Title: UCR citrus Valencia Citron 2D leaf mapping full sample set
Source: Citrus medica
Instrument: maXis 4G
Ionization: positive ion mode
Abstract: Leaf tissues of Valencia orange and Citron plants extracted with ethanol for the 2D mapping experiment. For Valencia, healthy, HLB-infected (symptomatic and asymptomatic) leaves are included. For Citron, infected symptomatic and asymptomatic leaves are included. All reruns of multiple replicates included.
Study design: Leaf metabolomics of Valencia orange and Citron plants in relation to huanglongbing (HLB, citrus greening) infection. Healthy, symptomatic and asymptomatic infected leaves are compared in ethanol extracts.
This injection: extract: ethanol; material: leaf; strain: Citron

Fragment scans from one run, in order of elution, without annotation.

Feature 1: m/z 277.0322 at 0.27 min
m=81.0187 h=58; m=105.0299 h=44; m=119.0307 h=40; m=129.0051 h=47; m=129.0350 h=37; m=145.0264 h=44; m=160.0973 h=107; m=163.0143 h=54; m=183.0455 h=51; m=202.0282 h=38; m=215.0131 h=46; m=233.0518 h=41; m=275.0560 h=43; m=277.0308 h=1000

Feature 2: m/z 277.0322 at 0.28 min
m=102.0546 h=50; m=116.0682 h=67; m=144.1102 h=73; m=157.0146 h=62; m=160.0968 h=243; m=167.9928 h=53; m=195.2484 h=69; m=197.0426 h=51; m=218.9384 h=50; m=223.0255 h=67; m=225.0284 h=50; m=235.0477 h=50; m=241.0612 h=50; m=277.0318 h=1000

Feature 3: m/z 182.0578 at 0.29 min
m=100.9390 h=47; m=108.9592 h=50; m=109.0274 h=48; m=115.0155 h=35; m=119.0297 h=39; m=123.0431 h=43; m=138.0682 h=27; m=141.9568 h=141; m=157.0223 h=35; m=159.9694 h=149; m=160.9588 h=24; m=182.0571 h=1000

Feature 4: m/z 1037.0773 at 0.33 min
m=116.0709 h=1000; m=117.0715 h=80; m=157.9716 h=44; m=175.9942 h=67; m=248.1786 h=37; m=293.0029 h=31; m=321.9803 h=30; m=367.9768 h=31; m=451.9426 h=38; m=790.0110 h=30; m=921.6018 h=33; m=922.0057 h=306; m=923.0287 h=119; m=923.9806 h=30

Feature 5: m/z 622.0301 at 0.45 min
m=166.9951 h=160; m=201.9756 h=140; m=246.9264 h=135; m=260.9869 h=160; m=269.9318 h=155; m=270.9848 h=165; m=272.9178 h=135; m=329.9513 h=135; m=331.9482 h=185; m=381.0725 h=160; m=433.0151 h=135; m=456.0001 h=145; m=540.0140 h=325; m=622.0280 h=1000

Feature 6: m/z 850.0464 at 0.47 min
m=144.0103 h=100; m=234.9640 h=146; m=267.9578 h=92; m=287.0055 h=125; m=316.8516 h=109; m=317.9304 h=146; m=369.0078 h=142; m=451.9513 h=117; m=495.9937 h=125; m=544.9681 h=96; m=573.9794 h=105; m=805.5784 h=100; m=807.9966 h=1000; m=850.0457 h=251

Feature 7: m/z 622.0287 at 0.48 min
m=226.9131 h=120; m=229.9575 h=143; m=247.9343 h=327; m=255.0060 h=129; m=265.9306 h=111; m=269.9142 h=111; m=323.0684 h=157; m=336.9200 h=124; m=456.0045 h=143; m=469.0935 h=143; m=477.9886 h=115; m=486.9875 h=161; m=585.0734 h=143; m=622.0336 h=1000

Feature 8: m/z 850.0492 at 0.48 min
m=147.0424 h=124; m=205.9695 h=134; m=230.9364 h=129; m=245.9378 h=196; m=247.9194 h=134; m=280.9704 h=129; m=337.9599 h=129; m=454.9247 h=120; m=461.9985 h=120; m=523.9525 h=120; m=676.0016 h=220; m=807.9943 h=1000; m=809.0107 h=201; m=850.0511 h=158

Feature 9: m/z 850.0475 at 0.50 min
m=236.9495 h=94; m=261.0706 h=106; m=289.9500 h=111; m=291.9432 h=226; m=307.9423 h=132; m=359.9343 h=111; m=398.9791 h=115; m=413.8315 h=128; m=441.8038 h=102; m=470.9504 h=106; m=626.0172 h=111; m=701.9370 h=128; m=720.1754 h=98; m=807.9983 h=1000

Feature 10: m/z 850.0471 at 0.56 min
m=221.9438 h=115; m=258.8850 h=137; m=277.9225 h=132; m=341.8973 h=137; m=377.9214 h=132; m=470.9457 h=150; m=490.0989 h=141; m=506.9576 h=137; m=675.9881 h=234; m=677.9955 h=119; m=789.9820 h=123; m=807.9957 h=1000; m=808.0781 h=154; m=809.0175 h=234

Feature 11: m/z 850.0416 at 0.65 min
m=233.1195 h=124; m=246.9012 h=86; m=299.9142 h=79; m=321.0863 h=86; m=388.9009 h=98; m=469.8032 h=94; m=594.8992 h=86; m=675.9799 h=113; m=705.7117 h=83; m=766.4459 h=86; m=807.9980 h=1000; m=808.9943 h=207; m=810.0291 h=83; m=813.3874 h=83

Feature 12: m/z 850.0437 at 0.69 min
m=147.0427 h=129; m=215.0267 h=121; m=245.9313 h=147; m=328.9714 h=99; m=357.9368 h=103; m=381.9280 h=121; m=418.9428 h=99; m=431.9453 h=142; m=523.9710 h=103; m=565.8809 h=142; m=678.9836 h=108; m=698.7697 h=103; m=808.0026 h=1000; m=809.0087 h=129

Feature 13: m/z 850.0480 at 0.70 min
m=147.0440 h=93; m=173.9710 h=93; m=174.0019 h=93; m=235.9740 h=93; m=375.8278 h=120; m=440.0115 h=120; m=457.9434 h=197; m=465.9601 h=96; m=543.9353 h=93; m=631.4293 h=120; m=676.6163 h=93; m=752.7993 h=96; m=765.9430 h=147; m=807.9971 h=1000

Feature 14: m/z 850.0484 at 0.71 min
m=201.9649 h=62; m=246.9127 h=59; m=257.9404 h=57; m=289.0880 h=66; m=339.9370 h=59; m=452.9579 h=57; m=472.8764 h=55; m=517.4274 h=66; m=611.4428 h=55; m=633.4569 h=55; m=728.9566 h=59; m=748.0147 h=68; m=807.9990 h=1000; m=809.0250 h=125

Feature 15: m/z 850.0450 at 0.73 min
m=237.9601 h=116; m=334.9258 h=107; m=359.9395 h=150; m=449.8926 h=124; m=471.9977 h=107; m=473.9219 h=129; m=498.9591 h=142; m=605.9271 h=124; m=675.9877 h=172; m=678.8970 h=129; m=687.0334 h=124; m=808.0006 h=1000; m=809.1823 h=103; m=850.0358 h=318

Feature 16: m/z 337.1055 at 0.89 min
m=174.9674 h=104; m=177.9972 h=95; m=183.0454 h=137; m=212.9568 h=133; m=216.8756 h=118; m=232.1048 h=118; m=233.9944 h=166; m=258.9609 h=95; m=275.0526 h=118; m=278.9755 h=114; m=306.0998 h=133; m=332.2229 h=142; m=335.1324 h=100; m=337.1021 h=1000

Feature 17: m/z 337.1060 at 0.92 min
m=129.0122 h=87; m=160.9864 h=76; m=162.8998 h=87; m=188.9701 h=98; m=203.0452 h=83; m=207.0068 h=113; m=227.0550 h=76; m=263.9276 h=140; m=278.0612 h=79; m=297.9544 h=109; m=319.0112 h=94; m=331.1064 h=143; m=335.1277 h=109; m=337.1030 h=1000

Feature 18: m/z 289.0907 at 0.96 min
m=81.0366 h=80; m=102.0561 h=95; m=103.0069 h=95; m=127.0413 h=128; m=147.0229 h=83; m=166.0307 h=89; m=179.0440 h=128; m=180.0164 h=83; m=185.1668 h=80; m=220.0230 h=92; m=243.0391 h=101; m=251.9777 h=101; m=258.0637 h=92; m=289.0918 h=1000

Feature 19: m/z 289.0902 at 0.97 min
m=85.0263 h=98; m=112.9909 h=126; m=120.0246 h=89; m=127.0227 h=94; m=136.9547 h=102; m=147.0459 h=195; m=191.9518 h=114; m=209.9715 h=102; m=231.9813 h=102; m=240.0516 h=146; m=243.0445 h=154; m=245.9636 h=179; m=287.0819 h=126; m=289.0875 h=1000

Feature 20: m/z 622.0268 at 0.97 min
m=162.9600 h=84; m=212.9107 h=91; m=245.9410 h=220; m=247.9318 h=147; m=254.9272 h=80; m=267.9404 h=168; m=283.9540 h=84; m=288.9576 h=87; m=289.9351 h=126; m=400.4587 h=105; m=436.9318 h=77; m=492.0192 h=84; m=558.0107 h=112; m=622.0314 h=1000

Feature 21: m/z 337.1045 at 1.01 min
m=147.0435 h=129; m=148.0448 h=94; m=223.0647 h=98; m=242.1975 h=80; m=248.9902 h=108; m=264.0208 h=77; m=264.0477 h=84; m=267.9349 h=98; m=294.9285 h=80; m=308.1727 h=87; m=308.9162 h=98; m=311.0334 h=91; m=313.1497 h=70; m=337.1031 h=1000

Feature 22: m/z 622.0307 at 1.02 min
m=227.9323 h=90; m=228.9644 h=103; m=232.9553 h=90; m=248.9176 h=93; m=291.9336 h=87; m=312.9460 h=100; m=336.8755 h=75; m=351.9563 h=128; m=353.9585 h=72; m=407.9980 h=90; m=476.4344 h=87; m=525.1072 h=81; m=541.0089 h=75; m=622.0224 h=1000

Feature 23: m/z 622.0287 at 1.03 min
m=147.0447 h=117; m=185.0294 h=117; m=203.0492 h=141; m=245.9372 h=131; m=265.9483 h=141; m=274.8062 h=136; m=289.9409 h=141; m=332.9324 h=126; m=404.1158 h=151; m=415.9953 h=209; m=477.5154 h=131; m=567.0816 h=131; m=602.0448 h=146; m=622.0263 h=1000

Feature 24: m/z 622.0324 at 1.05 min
m=186.9611 h=85; m=246.9255 h=77; m=289.9492 h=154; m=291.9429 h=102; m=371.0376 h=98; m=393.9765 h=102; m=416.9859 h=89; m=441.0954 h=85; m=446.3997 h=106; m=476.0063 h=228; m=491.6953 h=114; m=507.9503 h=89; m=607.7785 h=110; m=622.0262 h=1000

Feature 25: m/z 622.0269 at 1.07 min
m=146.0501 h=102; m=164.9474 h=95; m=168.0023 h=84; m=203.9313 h=80; m=274.9311 h=105; m=288.9352 h=69; m=317.0316 h=76; m=346.9955 h=69; m=353.0708 h=69; m=432.5209 h=95; m=494.0083 h=113; m=539.9964 h=204; m=561.8090 h=102; m=622.0327 h=1000

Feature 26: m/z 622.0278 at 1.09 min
m=230.9417 h=65; m=254.9180 h=104; m=296.9369 h=93; m=325.0729 h=86; m=332.9349 h=65; m=356.9514 h=100; m=363.0662 h=90; m=385.9248 h=86; m=428.4919 h=86; m=433.9876 h=79; m=475.9861 h=72; m=477.9746 h=79; m=579.1419 h=82; m=622.0289 h=1000

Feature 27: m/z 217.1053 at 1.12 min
m=121.0216 h=126; m=148.0222 h=98; m=161.9774 h=142; m=164.0101 h=102; m=172.0144 h=122; m=172.0954 h=142; m=174.9668 h=142; m=176.9818 h=126; m=192.0151 h=106; m=194.1200 h=114; m=196.0435 h=106; m=205.0367 h=146; m=214.0180 h=110; m=217.1047 h=1000

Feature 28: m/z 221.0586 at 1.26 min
m=137.0308 h=85; m=153.0941 h=62; m=154.9413 h=62; m=159.0520 h=58; m=159.0834 h=58; m=163.0973 h=58; m=171.0179 h=71; m=175.0285 h=60; m=180.0000 h=79; m=183.0419 h=75; m=185.0833 h=102; m=186.0894 h=455; m=187.0973 h=150; m=221.0608 h=1000

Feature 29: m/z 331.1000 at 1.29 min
m=88.0283 h=85; m=125.0990 h=108; m=149.0619 h=119; m=151.0668 h=81; m=192.0736 h=41; m=226.0359 h=47; m=267.0015 h=95; m=287.1165 h=75; m=315.1311 h=58; m=331.0996 h=1000

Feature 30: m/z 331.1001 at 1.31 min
m=115.0718 h=60; m=119.0484 h=66; m=147.0411 h=63; m=149.0630 h=102; m=158.9760 h=104; m=161.0083 h=78; m=175.1205 h=96; m=221.9775 h=72; m=227.0638 h=78; m=256.9694 h=66; m=265.9902 h=75; m=272.0858 h=72; m=329.1960 h=72; m=331.0997 h=1000

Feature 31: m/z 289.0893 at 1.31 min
m=85.0268 h=177; m=87.0134 h=59; m=99.0438 h=88; m=127.0402 h=634; m=133.1041 h=85; m=145.0500 h=88; m=197.0444 h=91; m=215.0504 h=69; m=231.0173 h=88; m=231.0537 h=111; m=231.9890 h=134; m=243.0495 h=193; m=271.0787 h=190; m=289.0894 h=1000

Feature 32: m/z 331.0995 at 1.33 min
m=119.9473 h=76; m=121.0256 h=41; m=125.0174 h=79; m=125.0577 h=54; m=129.0593 h=88; m=132.9447 h=60; m=147.0518 h=63; m=149.0486 h=88; m=185.0463 h=73; m=251.0754 h=73; m=254.1124 h=73; m=271.1564 h=63; m=287.1304 h=63; m=331.0976 h=1000

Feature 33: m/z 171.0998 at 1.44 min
m=110.0645 h=101; m=115.0070 h=131; m=125.0888 h=90; m=125.1040 h=105; m=171.0963 h=1000

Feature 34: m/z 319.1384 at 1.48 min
m=126.0815 h=65; m=151.0968 h=43; m=236.8786 h=43; m=245.0925 h=56; m=261.1302 h=87; m=262.1362 h=43; m=277.1316 h=43; m=285.0864 h=36; m=291.1203 h=29; m=296.9959 h=43; m=317.1149 h=219; m=319.1387 h=1000

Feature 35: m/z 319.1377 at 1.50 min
m=159.0891 h=52; m=172.1044 h=52; m=201.1235 h=68; m=216.0177 h=58; m=248.9734 h=52; m=261.1260 h=113; m=307.0239 h=73; m=310.0500 h=89; m=317.0931 h=76; m=319.1383 h=1000

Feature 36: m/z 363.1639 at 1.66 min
m=114.9370 h=64; m=117.0929 h=47; m=125.0303 h=64; m=144.0888 h=69; m=147.9767 h=59; m=169.0285 h=44; m=205.1261 h=56; m=209.0308 h=61; m=215.0223 h=51; m=284.9702 h=51; m=289.9636 h=44; m=305.1164 h=56; m=305.1584 h=203; m=363.1645 h=1000

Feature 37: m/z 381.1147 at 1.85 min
m=145.0305 h=371; m=153.1339 h=387; m=171.0358 h=323; m=185.0408 h=500; m=185.1233 h=484; m=205.0169 h=290; m=207.1002 h=484; m=219.0632 h=1000; m=233.0337 h=274; m=234.0322 h=371; m=251.0219 h=339; m=272.0546 h=500; m=379.0592 h=661; m=379.1436 h=564

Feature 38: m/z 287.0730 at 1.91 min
m=108.0439 h=144; m=114.0523 h=60; m=147.0462 h=116; m=151.0677 h=62; m=156.0114 h=224; m=157.0054 h=56; m=177.0479 h=62; m=182.0326 h=73; m=204.0714 h=58; m=217.0517 h=88; m=222.0257 h=58; m=245.0871 h=112; m=251.0421 h=71; m=287.0712 h=1000

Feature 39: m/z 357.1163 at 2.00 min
m=107.0503 h=21; m=137.0569 h=20; m=147.0433 h=231; m=148.0495 h=24; m=286.0428 h=24; m=288.0597 h=24; m=289.0507 h=48; m=293.0154 h=22; m=313.1279 h=91; m=314.1241 h=25; m=352.1615 h=27; m=355.1094 h=29; m=355.1724 h=25; m=357.1171 h=1000

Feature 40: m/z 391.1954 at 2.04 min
m=177.0619 h=114; m=183.1485 h=54; m=221.0807 h=57; m=227.1550 h=42; m=256.1584 h=45; m=279.0391 h=48; m=303.0550 h=78; m=321.0179 h=57; m=345.1562 h=48; m=391.1944 h=1000

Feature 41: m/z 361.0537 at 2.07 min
m=111.0774 h=60; m=147.0412 h=226; m=148.0509 h=58; m=159.0314 h=52; m=169.0244 h=230; m=172.9556 h=50; m=187.0421 h=62; m=188.9738 h=72; m=215.0178 h=1000; m=216.0276 h=48; m=239.1258 h=54; m=279.1092 h=75; m=341.1469 h=64; m=361.0565 h=714

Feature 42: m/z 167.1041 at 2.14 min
m=84.9601 h=73; m=98.9756 h=70; m=120.9777 h=59; m=123.1190 h=81; m=125.0829 h=70; m=125.9874 h=65; m=131.0698 h=76; m=144.1805 h=89; m=152.0139 h=38; m=162.0091 h=130; m=167.1059 h=1000

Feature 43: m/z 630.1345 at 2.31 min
m=85.0265 h=133; m=129.0534 h=175; m=143.0055 h=137; m=152.9845 h=166; m=185.0138 h=318; m=203.0224 h=308; m=285.1666 h=123; m=303.0494 h=1000; m=304.0415 h=161; m=334.0617 h=185; m=476.0692 h=308; m=479.1192 h=128; m=509.0416 h=142; m=630.1370 h=507

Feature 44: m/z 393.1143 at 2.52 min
m=115.0747 h=116; m=116.0729 h=95; m=145.0254 h=103; m=147.0458 h=82; m=199.0297 h=86; m=203.0796 h=103; m=209.0825 h=414; m=210.0779 h=82; m=249.1125 h=103; m=265.0210 h=86; m=288.9777 h=108; m=335.1877 h=108; m=391.0707 h=147; m=393.1171 h=1000

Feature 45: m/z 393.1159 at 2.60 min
m=121.0241 h=45; m=163.0363 h=61; m=164.0404 h=50; m=177.0589 h=71; m=229.0379 h=63; m=321.0010 h=34; m=326.0616 h=61; m=333.0495 h=63; m=349.0938 h=50; m=349.1283 h=222; m=350.0016 h=48; m=391.0590 h=40; m=391.1223 h=124; m=393.1177 h=1000

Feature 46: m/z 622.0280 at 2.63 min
m=147.0739 h=120; m=175.0767 h=143; m=196.0865 h=100; m=210.9192 h=131; m=238.0911 h=131; m=250.0969 h=112; m=278.1650 h=116; m=315.9080 h=108; m=317.0719 h=1000; m=318.0760 h=108; m=355.1973 h=104; m=384.9868 h=120; m=495.5882 h=135; m=622.0293 h=641

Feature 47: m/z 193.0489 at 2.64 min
m=110.0644 h=59; m=137.0625 h=229; m=149.0547 h=46; m=165.0515 h=105; m=169.9626 h=68; m=193.0509 h=1000

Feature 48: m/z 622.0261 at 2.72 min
m=182.9686 h=111; m=190.0996 h=152; m=192.1221 h=95; m=254.9252 h=128; m=289.9499 h=123; m=317.0623 h=99; m=329.9524 h=123; m=335.8625 h=95; m=363.0619 h=111; m=386.9551 h=115; m=540.0009 h=103; m=554.1248 h=136; m=558.0147 h=132; m=622.0302 h=1000

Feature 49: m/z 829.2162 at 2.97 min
m=120.0870 h=79; m=147.0440 h=322; m=155.1084 h=104; m=170.0927 h=73; m=229.0280 h=96; m=274.1013 h=71; m=287.1080 h=63; m=395.1091 h=128; m=397.1101 h=61; m=433.1490 h=226; m=434.1475 h=112; m=455.1539 h=67; m=477.1375 h=1000; m=478.1389 h=155

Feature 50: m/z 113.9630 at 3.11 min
m=90.9488 h=118; m=113.9628 h=1000

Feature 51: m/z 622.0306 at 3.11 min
m=167.9915 h=114; m=177.0544 h=250; m=244.9350 h=154; m=246.9250 h=132; m=301.9939 h=110; m=302.0365 h=167; m=317.0635 h=294; m=318.0733 h=132; m=377.1036 h=132; m=421.1345 h=110; m=427.0201 h=118; m=456.9430 h=118; m=477.9895 h=219; m=622.0291 h=1000

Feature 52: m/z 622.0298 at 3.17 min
m=143.0833 h=90; m=198.0741 h=90; m=210.0897 h=87; m=212.9165 h=87; m=227.0705 h=103; m=246.0506 h=103; m=317.0594 h=148; m=399.0417 h=100; m=413.9765 h=96; m=456.0059 h=90; m=477.9631 h=125; m=525.7921 h=93; m=571.0262 h=93; m=622.0292 h=1000

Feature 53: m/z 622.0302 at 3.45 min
m=243.0669 h=139; m=283.0228 h=139; m=295.1384 h=134; m=308.0388 h=119; m=364.9928 h=163; m=370.9726 h=134; m=419.9799 h=124; m=509.5985 h=134; m=533.1690 h=153; m=536.3326 h=149; m=558.0187 h=188; m=607.1894 h=129; m=620.2737 h=252; m=622.0263 h=1000

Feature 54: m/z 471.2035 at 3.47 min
m=147.0462 h=171; m=224.1181 h=129; m=233.1346 h=136; m=275.1133 h=136; m=299.1537 h=126; m=309.1540 h=110; m=333.1503 h=118; m=351.2000 h=118; m=389.2677 h=113; m=393.2112 h=123; m=413.2042 h=118; m=453.1866 h=184; m=453.2259 h=202; m=471.2010 h=1000

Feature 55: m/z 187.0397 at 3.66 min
m=109.0704 h=151; m=118.9303 h=73; m=119.0538 h=106; m=127.0918 h=96; m=128.9522 h=92; m=143.0865 h=78; m=146.9624 h=106; m=147.1006 h=83; m=169.0802 h=96; m=169.9726 h=128; m=176.0401 h=124; m=181.1275 h=138; m=181.9494 h=161; m=187.0375 h=1000

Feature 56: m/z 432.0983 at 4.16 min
m=163.0372 h=31; m=177.0558 h=21; m=201.0339 h=43; m=206.0542 h=28; m=207.0659 h=685; m=208.0726 h=93; m=229.0479 h=1000; m=230.0474 h=81; m=244.0489 h=151; m=247.0584 h=191; m=253.0543 h=238; m=329.0646 h=26; m=338.0744 h=286; m=339.0838 h=34

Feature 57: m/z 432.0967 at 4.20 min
m=148.0513 h=95; m=178.0667 h=34; m=207.0656 h=634; m=208.0648 h=33; m=214.9052 h=34; m=225.1471 h=46; m=229.0469 h=1000; m=231.8636 h=32; m=247.0537 h=94; m=253.0627 h=33; m=266.9271 h=32; m=338.0768 h=134; m=340.0620 h=33; m=352.1194 h=32

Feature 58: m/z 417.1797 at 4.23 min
m=162.0600 h=163; m=175.0663 h=123; m=211.1189 h=123; m=225.0551 h=119; m=226.0836 h=131; m=227.9256 h=131; m=229.0475 h=123; m=230.0896 h=127; m=239.0905 h=119; m=291.0943 h=163; m=338.6508 h=131; m=343.1505 h=147; m=403.6739 h=131; m=417.1828 h=1000

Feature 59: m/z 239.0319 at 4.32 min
m=99.0786 h=88; m=145.1414 h=50; m=160.0079 h=91; m=163.1138 h=50; m=173.0593 h=56; m=194.0125 h=32; m=196.9536 h=53; m=210.9464 h=50; m=239.0335 h=1000

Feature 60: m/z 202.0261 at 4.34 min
m=118.0419 h=55; m=145.0346 h=93; m=146.0362 h=70; m=162.9905 h=53; m=174.0321 h=163; m=175.1016 h=50; m=189.0517 h=40; m=191.1114 h=78; m=192.0218 h=58; m=202.0267 h=1000

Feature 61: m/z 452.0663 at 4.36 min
m=174.0316 h=56; m=202.0282 h=189; m=216.0432 h=53; m=217.0503 h=1000; m=218.0559 h=182; m=225.0674 h=44; m=237.1464 h=54; m=239.0304 h=953; m=240.0429 h=45; m=254.0264 h=49; m=257.0416 h=126; m=263.0383 h=79; m=353.0505 h=399; m=354.0520 h=54

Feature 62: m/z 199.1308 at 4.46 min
m=81.0303 h=1000; m=85.0626 h=142; m=111.0416 h=371; m=112.0454 h=108; m=118.9368 h=121; m=126.0306 h=121; m=139.0729 h=418; m=147.0439 h=116; m=149.0649 h=116; m=153.9572 h=121; m=157.9863 h=112; m=163.0538 h=112; m=172.9856 h=134; m=186.9440 h=125

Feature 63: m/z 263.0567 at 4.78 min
m=117.0908 h=68; m=149.0607 h=83; m=150.0734 h=68; m=151.9382 h=70; m=158.0193 h=78; m=167.0267 h=76; m=177.0570 h=91; m=179.0118 h=61; m=212.0190 h=61; m=213.0988 h=68; m=223.0715 h=267; m=225.0440 h=106; m=245.0303 h=104; m=263.0561 h=1000

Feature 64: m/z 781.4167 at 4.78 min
m=315.0451 h=136; m=347.1653 h=125; m=494.3691 h=136; m=512.3818 h=157; m=515.3436 h=196; m=561.3587 h=204; m=695.4230 h=364; m=696.4199 h=168; m=737.4249 h=1000; m=738.4406 h=447; m=739.4380 h=339; m=777.4414 h=114; m=779.3957 h=114; m=781.4204 h=875

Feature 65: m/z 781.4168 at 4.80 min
m=278.0780 h=106; m=431.2585 h=162; m=461.8658 h=125; m=511.3767 h=122; m=515.3629 h=182; m=516.3683 h=135; m=533.3629 h=106; m=677.4184 h=162; m=695.4089 h=383; m=697.4235 h=109; m=737.4272 h=396; m=738.4287 h=277; m=739.4313 h=142; m=781.4124 h=1000

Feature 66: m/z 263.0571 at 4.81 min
m=175.0400 h=116; m=184.0784 h=142; m=194.9807 h=133; m=211.0943 h=163; m=216.9960 h=146; m=219.0149 h=124; m=221.9180 h=167; m=223.0679 h=266; m=224.0785 h=133; m=224.9900 h=155; m=230.0309 h=142; m=234.9956 h=150; m=241.2265 h=167; m=263.0571 h=1000

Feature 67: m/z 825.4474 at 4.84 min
m=89.0627 h=156; m=129.1050 h=91; m=152.1414 h=91; m=281.0968 h=87; m=314.9298 h=105; m=513.2653 h=87; m=559.3877 h=98; m=605.3885 h=160; m=629.9276 h=87; m=739.4524 h=138; m=781.4572 h=451; m=782.4664 h=298; m=822.4971 h=98; m=825.4412 h=1000

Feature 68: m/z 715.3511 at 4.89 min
m=81.0723 h=72; m=241.1906 h=66; m=326.1924 h=76; m=347.1003 h=82; m=390.8432 h=129; m=395.1476 h=85; m=493.1534 h=154; m=542.4808 h=97; m=553.2883 h=82; m=554.3127 h=110; m=563.2241 h=79; m=567.0584 h=69; m=684.5767 h=72; m=715.3541 h=1000

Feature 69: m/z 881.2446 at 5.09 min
m=182.1237 h=63; m=240.0138 h=91; m=304.9481 h=66; m=309.0755 h=1000; m=310.0763 h=233; m=421.8629 h=63; m=439.3238 h=61; m=534.8152 h=72; m=595.1852 h=87; m=596.1509 h=108; m=694.5974 h=66; m=718.7362 h=63; m=806.1450 h=66; m=837.1810 h=63

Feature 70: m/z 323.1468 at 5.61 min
m=108.0884 h=117; m=149.0137 h=76; m=151.0009 h=69; m=169.0324 h=82; m=199.0401 h=72; m=207.1007 h=55; m=221.0813 h=82; m=225.0510 h=86; m=238.9750 h=45; m=273.1114 h=124; m=282.9458 h=82; m=284.0876 h=113; m=288.9615 h=79; m=323.1471 h=1000

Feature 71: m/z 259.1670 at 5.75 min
m=117.0701 h=78; m=135.0824 h=94; m=149.0515 h=50; m=158.9992 h=47; m=163.0754 h=84; m=169.9952 h=50; m=185.0307 h=55; m=192.1136 h=48; m=216.0076 h=47; m=222.0276 h=61; m=233.1098 h=50; m=241.1413 h=115; m=255.0877 h=51; m=259.1671 h=1000

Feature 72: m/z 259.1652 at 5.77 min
m=149.0214 h=76; m=168.0590 h=106; m=171.0352 h=70; m=174.0561 h=92; m=177.0141 h=81; m=177.0609 h=76; m=177.0954 h=84; m=207.1379 h=65; m=221.0123 h=70; m=221.9039 h=62; m=234.0901 h=81; m=246.1068 h=62; m=247.9563 h=62; m=259.1667 h=1000

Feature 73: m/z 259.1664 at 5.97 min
m=84.9591 h=139; m=121.0601 h=100; m=131.9782 h=89; m=164.0751 h=135; m=167.1082 h=160; m=169.0440 h=103; m=176.0221 h=93; m=177.0535 h=89; m=189.0459 h=135; m=192.9472 h=96; m=209.1169 h=107; m=211.0213 h=125; m=256.9823 h=100; m=259.1690 h=1000

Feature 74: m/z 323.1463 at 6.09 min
m=220.8922 h=84; m=238.4619 h=131; m=273.5735 h=259; m=314.0246 h=52; m=323.1497 h=1000

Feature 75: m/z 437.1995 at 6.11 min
m=147.0455 h=33; m=172.8782 h=35; m=193.0730 h=39; m=330.1111 h=35; m=340.9887 h=42; m=376.9883 h=35; m=387.9570 h=43; m=388.9811 h=43; m=391.9141 h=35; m=395.0027 h=35; m=409.0670 h=33; m=409.4214 h=43; m=430.9599 h=33; m=437.1943 h=1000

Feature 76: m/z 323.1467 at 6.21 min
m=93.0647 h=86; m=160.0495 h=69; m=252.9378 h=46; m=264.9365 h=40; m=277.0186 h=60; m=292.9933 h=106; m=321.2015 h=66; m=323.1472 h=1000

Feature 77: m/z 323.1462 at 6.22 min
m=109.0289 h=85; m=133.9742 h=103; m=235.9751 h=92; m=242.9609 h=52; m=276.9011 h=107; m=279.8753 h=85; m=310.0309 h=85; m=323.1461 h=1000

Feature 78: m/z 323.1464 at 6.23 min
m=154.9925 h=100; m=191.1207 h=79; m=276.8968 h=75; m=284.9318 h=162; m=323.1468 h=1000

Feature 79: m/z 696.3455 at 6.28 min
m=79.0523 h=180; m=95.0848 h=343; m=156.0300 h=215; m=163.0619 h=301; m=237.0320 h=202; m=243.2049 h=193; m=261.2227 h=365; m=311.0625 h=215; m=353.2711 h=708; m=358.1863 h=176; m=359.1668 h=271; m=537.3059 h=258; m=615.3225 h=176; m=696.3538 h=1000

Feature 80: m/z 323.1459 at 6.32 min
m=82.0253 h=68; m=119.0551 h=74; m=143.0855 h=57; m=173.0962 h=50; m=196.9829 h=52; m=209.0721 h=61; m=223.1443 h=46; m=235.0542 h=83; m=256.9495 h=83; m=269.1415 h=48; m=288.9665 h=46; m=313.9598 h=65; m=314.0909 h=90; m=323.1446 h=1000

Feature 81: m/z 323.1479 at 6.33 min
m=177.0564 h=51; m=182.0387 h=58; m=238.9931 h=40; m=254.0189 h=488; m=271.0397 h=55; m=272.0292 h=43; m=274.0113 h=60; m=294.9504 h=53; m=297.7230 h=45; m=302.0806 h=77; m=303.1201 h=51; m=320.0614 h=40; m=321.1350 h=45; m=323.1472 h=1000

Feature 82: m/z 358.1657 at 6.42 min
m=83.0879 h=48; m=131.0016 h=35; m=147.0314 h=55; m=149.0142 h=77; m=156.0349 h=54; m=177.0081 h=113; m=191.0223 h=51; m=217.0386 h=43; m=221.0341 h=35; m=277.1350 h=111; m=311.0648 h=52; m=317.1720 h=40; m=335.1890 h=42; m=358.1659 h=1000

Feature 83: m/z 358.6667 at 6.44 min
m=119.0818 h=83; m=127.0416 h=80; m=131.0032 h=232; m=134.9924 h=99; m=149.0133 h=120; m=153.0154 h=85; m=156.0341 h=288; m=191.0211 h=285; m=251.0478 h=96; m=277.1347 h=389; m=311.0656 h=160; m=312.0144 h=96; m=330.1200 h=85; m=358.6657 h=1000

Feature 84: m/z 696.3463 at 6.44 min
m=145.0301 h=183; m=145.0522 h=260; m=156.0363 h=274; m=163.0578 h=393; m=243.2124 h=311; m=261.2240 h=722; m=262.2262 h=265; m=277.1483 h=288; m=353.2711 h=749; m=354.2644 h=251; m=358.1591 h=215; m=537.3057 h=1000; m=538.3120 h=219; m=696.3457 h=694

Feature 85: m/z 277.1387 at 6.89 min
m=81.0692 h=51; m=109.0944 h=51; m=116.9862 h=51; m=121.1042 h=106; m=131.0020 h=104; m=135.1154 h=151; m=147.0320 h=59; m=149.0084 h=60; m=149.1292 h=74; m=156.0369 h=495; m=167.0208 h=59; m=196.1112 h=76; m=235.0588 h=60; m=277.1380 h=1000

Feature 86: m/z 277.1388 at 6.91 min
m=112.9966 h=47; m=119.0230 h=126; m=130.9978 h=96; m=146.9996 h=43; m=147.0429 h=51; m=149.0107 h=236; m=156.0330 h=292; m=159.0012 h=59; m=165.0436 h=45; m=167.0204 h=70; m=179.1764 h=45; m=195.9416 h=50; m=246.1127 h=62; m=277.1401 h=1000

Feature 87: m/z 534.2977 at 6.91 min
m=109.1068 h=112; m=131.0032 h=205; m=149.1350 h=109; m=156.0349 h=390; m=158.9981 h=100; m=161.1357 h=109; m=187.1487 h=103; m=196.1104 h=118; m=257.1154 h=97; m=261.2259 h=227; m=263.2362 h=88; m=277.1404 h=577; m=353.2726 h=181; m=534.2957 h=1000

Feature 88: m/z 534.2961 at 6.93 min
m=123.1253 h=882; m=157.0986 h=794; m=177.0185 h=912; m=179.0179 h=853; m=179.1420 h=735; m=185.0365 h=882; m=189.1589 h=1000; m=193.1577 h=706; m=238.1004 h=941; m=261.2184 h=941; m=264.8371 h=912; m=313.8358 h=941; m=332.2683 h=765; m=466.5281 h=824

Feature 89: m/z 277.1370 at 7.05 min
m=107.0844 h=70; m=114.0260 h=72; m=121.1047 h=64; m=126.0264 h=68; m=131.0045 h=102; m=147.0321 h=75; m=149.0148 h=145; m=156.0391 h=143; m=167.0217 h=169; m=191.0204 h=145; m=196.1101 h=73; m=217.0370 h=94; m=251.0453 h=64; m=277.1393 h=1000

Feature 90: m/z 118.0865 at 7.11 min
m=85.9444 h=140; m=98.0303 h=140; m=98.9753 h=95; m=118.0875 h=1000

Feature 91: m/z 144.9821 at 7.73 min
m=80.9433 h=44; m=85.0378 h=73; m=103.9566 h=47; m=104.0454 h=67; m=121.9689 h=1000; m=122.9666 h=79; m=124.0237 h=32; m=125.9531 h=59; m=131.9701 h=155; m=144.9792 h=581
